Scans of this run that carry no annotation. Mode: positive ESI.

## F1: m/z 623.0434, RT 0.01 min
289.946 51
331.956 100
351.962 66
353.958 54
373.966 43
393.971 190
413.978 136
415.975 137
455.988 175
457.986 55
475.995 204
477.991 357
478.987 42
540.007 999
541.009 130
558.017 336
559.020 44

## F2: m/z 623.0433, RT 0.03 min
331.955 91
351.962 72
353.958 49
393.970 186
395.967 44
413.979 115
415.974 138
455.987 175
457.984 48
475.994 199
477.990 335
478.987 51
540.007 999
541.010 133
558.017 297

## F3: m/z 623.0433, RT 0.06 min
331.955 79
333.949 42
351.962 58
393.971 147
413.978 90
415.973 111
455.988 163
457.984 53
475.997 182
477.990 334
540.007 999
541.010 109
558.019 293

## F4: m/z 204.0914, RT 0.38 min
67.057 35
68.050 359
82.066 140
84.045 999
84.082 40
94.066 264
96.046 117
98.061 36
112.077 260
114.056 378
122.063 39
130.049 36
140.072 120
142.050 105
168.067 37
186.076 95

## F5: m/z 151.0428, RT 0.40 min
80.050 660
108.045 999
136.040 373

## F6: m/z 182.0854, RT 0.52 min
55.936 56
56.944 94
65.039 120
72.939 62
77.040 110
91.055 999
92.058 67
95.049 217
105.046 91
107.050 285
109.065 45
118.946 43
119.049 168
123.045 66
136.075 85

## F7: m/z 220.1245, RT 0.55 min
92.025 45
119.036 374
121.052 95
136.062 169
148.063 999
149.066 79
162.076 58

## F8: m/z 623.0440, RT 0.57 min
289.943 50
331.957 87
393.971 213
413.976 114
415.973 124
455.988 149
457.983 60
475.994 161
477.991 350
478.990 50
540.007 999
541.010 121
558.016 327

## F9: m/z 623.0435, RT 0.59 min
331.955 80
351.962 69
393.972 160
413.976 120
415.973 128
455.988 181
457.983 51
475.995 179
477.990 334
478.987 61
540.007 999
541.009 120
558.018 329

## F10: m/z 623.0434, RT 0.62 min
289.944 47
331.955 77
351.959 60
393.972 143
395.966 43
413.977 88
415.974 107
455.988 157
475.994 156
477.990 354
540.006 999
541.009 111
558.017 305
559.018 45

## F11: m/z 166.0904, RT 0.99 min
77.040 294
79.055 107
84.961 139
91.055 227
93.070 78
95.050 90
103.055 999
104.057 72
105.045 106
118.066 60
119.075 37
120.083 434
121.086 33

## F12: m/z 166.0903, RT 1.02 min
77.039 378
79.056 88
84.961 126
91.055 250
93.071 75
95.050 116
102.047 45
103.055 999
104.059 119
105.046 107
119.075 35
120.081 412

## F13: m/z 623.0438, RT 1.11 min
331.955 69
351.961 75
393.973 194
395.969 47
413.977 102
415.973 124
455.989 149
457.985 51
475.994 204
477.990 357
478.994 44
540.007 999
541.006 101
558.017 275

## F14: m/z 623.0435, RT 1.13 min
289.945 52
331.955 65
351.962 53
353.959 64
393.973 147
413.978 109
415.974 142
455.988 174
457.983 78
475.994 191
477.990 357
478.994 46
540.008 999
541.008 112
558.016 304
559.020 43

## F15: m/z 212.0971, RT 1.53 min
79.054 118
80.048 109
84.961 232
91.054 134
92.053 187
103.056 214
104.052 106
105.058 243
106.032 114
120.048 134
120.082 999
132.043 96
132.082 109
133.053 287
134.026 202
135.034 173
148.077 843
176.071 526

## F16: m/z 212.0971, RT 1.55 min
79.054 138
84.961 254
91.055 213
92.051 240
93.069 105
103.055 406
104.051 167
105.058 128
106.029 155
107.038 114
119.047 117
120.044 214
120.082 999
133.052 193
134.024 127
135.033 125
148.077 758
176.071 589

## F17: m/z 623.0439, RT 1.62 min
290.926 49
331.954 73
351.962 65
353.958 60
393.971 205
413.977 110
415.974 138
455.988 211
457.984 54
475.993 211
477.992 397
540.007 999
541.010 93
558.016 341
559.017 51

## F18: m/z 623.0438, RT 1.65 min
289.944 73
331.955 99
351.961 64
373.964 45
393.970 199
413.977 114
415.973 138
455.988 217
457.981 54
475.994 205
477.990 413
478.984 44
540.007 999
541.010 143
558.015 361

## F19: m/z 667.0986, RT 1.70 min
485.412 56
558.014 52
622.029 999
623.040 197
624.028 116

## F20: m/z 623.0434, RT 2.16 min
125.992 45
289.945 56
331.956 71
351.960 57
353.957 44
393.972 152
413.978 105
415.973 109
455.988 155
475.994 176
477.989 325
478.985 42
540.006 999
541.010 102
558.016 289

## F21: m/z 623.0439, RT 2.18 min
289.943 57
331.954 71
351.962 52
393.970 171
413.978 109
415.973 100
455.989 131
457.981 49
475.993 209
477.990 305
540.008 999
541.010 121
558.019 330

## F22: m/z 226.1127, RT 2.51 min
70.067 141
80.050 106
83.050 93
84.961 74
96.045 126
126.055 999
127.041 290
188.070 43
190.083 38
226.112 89

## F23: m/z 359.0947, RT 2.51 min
133.060 36
265.061 144
277.060 53
279.079 122
295.074 33
297.088 31
323.067 999
324.072 108
325.072 37
341.076 308
342.080 41

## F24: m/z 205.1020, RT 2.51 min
91.055 452
103.055 83
108.082 67
115.055 441
116.057 102
117.057 277
118.066 999
128.053 91
130.067 226
131.070 87
132.082 290
132.932 79
140.052 101
142.067 111
143.073 415
144.081 266
146.061 292
170.062 147

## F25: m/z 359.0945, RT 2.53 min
126.060 34
152.046 31
237.072 59
249.068 62
265.061 194
266.064 44
279.078 140
280.078 75
295.068 55
297.081 38
313.080 42
323.068 999
324.070 256
325.073 54
341.076 507
342.078 96

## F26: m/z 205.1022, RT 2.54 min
91.055 316
103.055 73
105.070 102
115.054 469
116.060 137
117.057 387
118.066 999
130.066 179
132.082 171
142.067 417
143.074 446
144.079 181
146.060 279
147.065 66
155.061 100
169.064 49
170.064 50

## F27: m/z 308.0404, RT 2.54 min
84.081 50
84.961 32
110.073 33
113.061 34
146.025 122
147.023 35
173.017 197
174.019 31
188.988 49
201.012 144
226.993 36
229.009 68
245.004 171
261.090 36
272.996 999
274.000 173
274.988 38
291.007 340

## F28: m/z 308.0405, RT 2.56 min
125.031 61
136.041 53
146.025 95
173.017 70
181.106 49
198.049 55
201.009 86
217.011 82
226.994 56
245.000 76
272.997 999
274.001 192
274.987 51
291.008 198
292.006 70

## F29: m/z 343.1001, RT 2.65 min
83.050 90
131.063 135
154.071 118
207.093 103
218.086 148
235.083 133
239.083 635
252.079 90
261.075 87
262.086 113
263.080 213
267.077 999
279.074 217
281.093 479
282.096 179
296.079 137
325.082 896
326.082 156

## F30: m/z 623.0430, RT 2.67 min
331.956 70
351.961 49
373.964 47
393.971 164
413.977 119
415.973 141
455.988 163
475.995 200
477.990 383
478.992 48
540.007 999
541.010 104
558.018 272

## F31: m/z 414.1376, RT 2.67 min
221.074 67
249.067 115
261.070 62
262.095 55
288.077 55
306.089 363
307.090 94
310.123 145
324.108 54
325.082 68
336.102 224
338.113 265
339.120 100
352.133 89
378.110 999
379.112 257
396.120 866
397.123 176

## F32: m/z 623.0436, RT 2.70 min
289.942 54
331.955 69
351.962 47
393.973 148
413.978 107
415.974 134
455.990 180
457.980 53
475.995 183
477.991 399
478.992 57
540.007 999
541.008 113
558.017 307

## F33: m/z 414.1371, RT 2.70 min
70.029 80
86.097 130
221.071 119
222.076 76
245.067 84
249.071 89
278.089 78
306.088 316
307.091 115
310.116 108
336.099 161
338.113 340
352.129 89
353.125 98
378.109 999
379.114 184
396.120 693
397.123 95

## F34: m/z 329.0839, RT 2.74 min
193.076 59
209.072 99
221.071 80
224.034 48
237.068 58
249.068 321
250.069 51
265.061 369
266.063 105
267.076 43
283.071 62
293.057 999
294.059 212
311.066 245
312.071 35

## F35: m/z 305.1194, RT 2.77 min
106.066 31
124.076 121
134.061 999
135.065 75
152.071 411
153.074 34

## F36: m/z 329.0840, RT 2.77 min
138.104 41
150.055 37
179.946 38
194.012 43
196.041 39
209.068 79
237.061 51
249.067 342
265.064 231
266.066 84
267.072 43
283.073 72
283.178 49
293.058 999
294.063 124
311.064 226
312.071 59

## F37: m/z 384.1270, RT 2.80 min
193.073 82
221.077 96
222.077 93
250.101 225
267.079 79
269.089 88
276.073 248
278.096 75
295.074 74
306.091 119
322.117 125
338.113 555
339.122 81
340.127 80
348.098 999
349.103 188
366.109 787
367.115 183

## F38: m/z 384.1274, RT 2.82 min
81.074 53
84.081 79
221.075 179
232.091 94
249.084 52
250.099 165
271.062 58
276.079 279
277.082 63
280.102 111
295.070 113
306.084 165
338.114 484
339.117 105
348.100 999
349.105 206
366.109 319
367.115 171

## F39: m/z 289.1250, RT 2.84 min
79.055 30
81.058 39
106.066 35
123.070 40
124.076 133
134.061 999
135.064 100
152.071 398

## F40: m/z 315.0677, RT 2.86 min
167.062 44
179.062 125
195.056 203
196.043 40
207.057 125
223.051 180
224.038 49
235.052 587
236.056 81
251.046 384
252.048 70
253.061 49
269.057 49
279.041 999
280.044 164
297.051 224
298.054 32

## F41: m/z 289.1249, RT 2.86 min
80.051 44
81.071 31
84.082 44
121.037 31
124.077 73
132.081 32
134.062 999
135.066 109
136.078 64
146.060 33
152.072 381
164.074 57

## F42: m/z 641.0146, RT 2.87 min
203.090 264
441.181 255
602.014 999
622.022 497
639.227 374

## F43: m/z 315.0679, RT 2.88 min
167.062 33
179.062 116
195.057 207
196.042 49
207.057 98
223.051 148
224.036 40
235.052 532
236.054 75
251.046 352
252.049 55
253.061 47
269.057 37
279.041 999
280.045 141
297.051 282
298.053 33

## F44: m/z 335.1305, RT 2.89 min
110.062 122
136.040 470
136.075 162
138.055 212
164.072 213
183.089 241
190.051 279
211.092 154
212.091 145
227.120 155
244.087 241
253.096 133
271.109 237
299.103 999
300.089 498
301.095 137
317.114 902
318.114 277

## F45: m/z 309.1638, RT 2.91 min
97.077 58
116.072 66
129.027 140
130.065 57
146.038 128
151.039 104
169.050 103
173.054 191
181.051 229
189.104 70
225.077 703
231.067 180
275.093 999
276.095 200
280.122 74
288.924 61
307.125 72
307.156 64

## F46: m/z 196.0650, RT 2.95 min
80.050 804
81.054 39
92.051 34
108.045 999
109.049 66
110.061 34
136.040 362
137.043 31
178.051 56

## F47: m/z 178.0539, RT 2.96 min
56.964 33
80.050 999
81.035 86
81.054 92
108.045 414
122.061 35
136.040 37
150.056 38
178.051 106

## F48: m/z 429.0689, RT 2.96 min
178.051 259
190.021 251
196.062 208
208.030 476
226.040 639
234.009 248
239.028 164
244.051 152
252.019 402
261.025 128
270.030 667
288.039 192
341.084 191
359.087 178
367.058 280
385.071 999
386.077 119
403.082 543

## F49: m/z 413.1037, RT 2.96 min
136.041 70
178.050 124
190.018 37
196.061 118
208.028 87
218.043 999
219.047 94
226.039 80

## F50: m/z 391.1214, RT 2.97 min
108.045 48
136.040 429
137.043 39
152.072 56
178.051 999
179.054 95
196.061 714
197.065 76

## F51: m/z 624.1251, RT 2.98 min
385.072 64
403.083 35
447.070 51
477.990 37
540.007 102
558.016 34
622.029 999

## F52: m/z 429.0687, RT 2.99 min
178.053 286
190.019 211
196.062 205
208.029 406
226.041 419
234.006 226
244.049 121
252.019 540
270.029 527
288.039 135
341.083 137
359.091 201
367.064 302
385.071 999
386.075 303
403.083 453
404.089 125
429.064 177

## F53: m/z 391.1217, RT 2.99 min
108.046 72
136.040 481
137.043 39
152.071 61
178.051 999
179.054 103
196.061 700
197.065 73

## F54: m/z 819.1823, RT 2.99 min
385.070 126
403.082 102
429.061 504
430.065 75
447.072 999
448.075 191
449.077 46
465.084 36

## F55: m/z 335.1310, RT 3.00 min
95.049 107
122.061 229
123.069 104
136.040 320
136.078 441
164.072 349
182.084 102
183.090 260
184.078 94
198.057 126
240.067 110
244.086 129
254.081 183
282.079 114
299.102 396
300.087 999
317.114 616
318.104 296

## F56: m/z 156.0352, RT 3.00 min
56.966 91
80.050 680
81.035 155
90.948 79
94.067 141
95.045 80
97.066 87
97.992 71
108.045 999
109.030 107
109.048 194
115.054 97
122.062 99
136.040 137
137.025 171
142.065 139
143.074 229
150.058 259

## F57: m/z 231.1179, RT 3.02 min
115.055 66
117.058 66
118.066 144
128.051 39
129.071 57
130.067 327
131.071 50
142.067 61
143.074 999
144.079 252
154.066 117
156.082 267
157.089 100
158.097 614
159.100 40
167.073 184
168.082 382
169.089 73

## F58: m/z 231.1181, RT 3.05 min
115.055 68
117.058 92
118.065 119
129.069 59
130.066 276
141.072 46
142.068 48
143.074 999
144.079 160
146.060 46
154.067 176
156.082 317
157.089 98
158.097 697
159.100 117
167.075 157
168.082 304
169.087 49

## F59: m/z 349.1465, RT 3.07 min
182.083 164
183.090 145
196.099 128
211.088 352
212.093 193
225.102 183
227.120 116
239.082 204
241.096 148
242.107 190
253.099 184
271.108 265
281.095 111
299.104 999
300.109 460
317.114 201
331.130 881
332.132 118

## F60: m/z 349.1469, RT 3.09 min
136.077 180
182.084 303
197.074 109
197.105 107
211.089 229
227.119 148
239.082 310
240.088 126
242.107 174
243.111 126
253.099 148
271.106 205
272.113 120
299.102 867
300.110 554
317.113 197
331.129 999
332.133 198

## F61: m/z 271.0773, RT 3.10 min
135.054 30
142.064 33
159.060 33
168.069 37
169.075 110
170.063 50
170.077 44
180.068 37
196.066 73
197.072 781
198.077 76
209.072 550
210.075 79
225.068 320
253.061 999
254.064 175
255.067 33
271.074 37

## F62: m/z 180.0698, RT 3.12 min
65.040 59
77.040 999
78.042 70
81.034 38
92.052 71
93.058 317
94.066 886
95.050 240
95.070 34
105.046 278
120.046 153

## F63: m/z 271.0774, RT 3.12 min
97.996 33
159.055 43
168.066 33
169.079 127
170.062 33
174.030 35
179.060 51
196.066 46
197.072 789
198.075 145
209.072 585
210.073 142
225.065 244
226.070 58
253.062 999
254.062 96

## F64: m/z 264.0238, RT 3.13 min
84.960 150
93.057 43
97.993 999
111.074 36
116.004 345
120.046 127
120.082 46
121.046 77
134.011 109
142.079 40
152.026 59
176.005 43
176.139 85
178.024 43
192.034 74
196.037 41
204.144 47
248.049 40

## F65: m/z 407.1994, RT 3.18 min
86.097 280
120.081 174
122.061 168
123.083 125
146.021 246
206.079 121
234.084 136
239.086 140
257.103 140
301.094 512
302.095 125
348.158 149
349.183 999
350.187 198
391.126 599

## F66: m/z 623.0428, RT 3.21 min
331.956 88
351.962 72
353.957 49
393.971 146
395.967 48
413.977 135
415.976 146
455.986 166
457.983 73
475.994 192
477.990 390
478.986 56
540.006 999
541.007 149
558.015 387

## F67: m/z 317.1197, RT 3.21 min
183.094 100
184.099 165
197.073 110
197.107 108
198.084 92
211.091 193
212.096 470
213.098 87
225.106 85
229.097 81
243.115 105
251.080 77
253.096 73
255.115 97
271.109 632
272.113 128
279.077 115
299.104 999

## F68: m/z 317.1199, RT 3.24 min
169.076 36
183.090 53
184.102 36
198.081 55
211.088 168
212.095 356
213.101 51
225.107 43
240.094 49
243.112 63
251.083 53
253.097 46
255.115 67
271.109 445
272.111 53
279.078 63
299.103 999
300.105 165

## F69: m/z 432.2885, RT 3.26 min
86.097 270
89.061 999
108.082 246
133.086 868
143.116 176
175.094 197
188.064 246
281.095 213
415.260 285

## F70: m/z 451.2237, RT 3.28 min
184.141 51
188.930 54
290.004 50
292.118 55
375.439 66
393.211 999
394.226 79

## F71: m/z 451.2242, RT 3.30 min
110.072 73
120.080 50
128.075 38
190.058 43
231.073 39
238.047 36
279.114 49
292.810 36
393.210 999
394.215 173
395.213 80

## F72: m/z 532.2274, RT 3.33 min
86.096 58
190.053 48
231.067 111
265.082 125
266.094 61
275.091 187
276.089 72
293.084 86
297.115 71
325.105 55
327.082 59
342.112 70
357.134 66
373.073 56
427.142 62
458.115 48
473.145 999
474.151 247

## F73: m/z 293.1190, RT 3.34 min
84.080 77
97.054 49
119.077 42
130.066 87
163.040 42
166.066 58
174.057 75
174.098 44
186.092 60
196.029 40
214.089 78
215.089 42
230.081 129
232.099 92
258.077 999
259.082 135
275.104 223
276.088 89

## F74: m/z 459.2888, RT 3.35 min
86.097 38
87.044 89
89.061 999
90.063 80
91.060 31
133.086 643
135.084 36
163.038 37
177.113 191
267.121 36
331.145 31

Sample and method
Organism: Homo sapiens
Acquired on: maXis
Preparation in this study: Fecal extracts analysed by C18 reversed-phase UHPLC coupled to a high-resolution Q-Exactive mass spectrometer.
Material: feces
Clinical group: Crohn's disease
Study: IBD Severity Part 2 Human Samples
Repository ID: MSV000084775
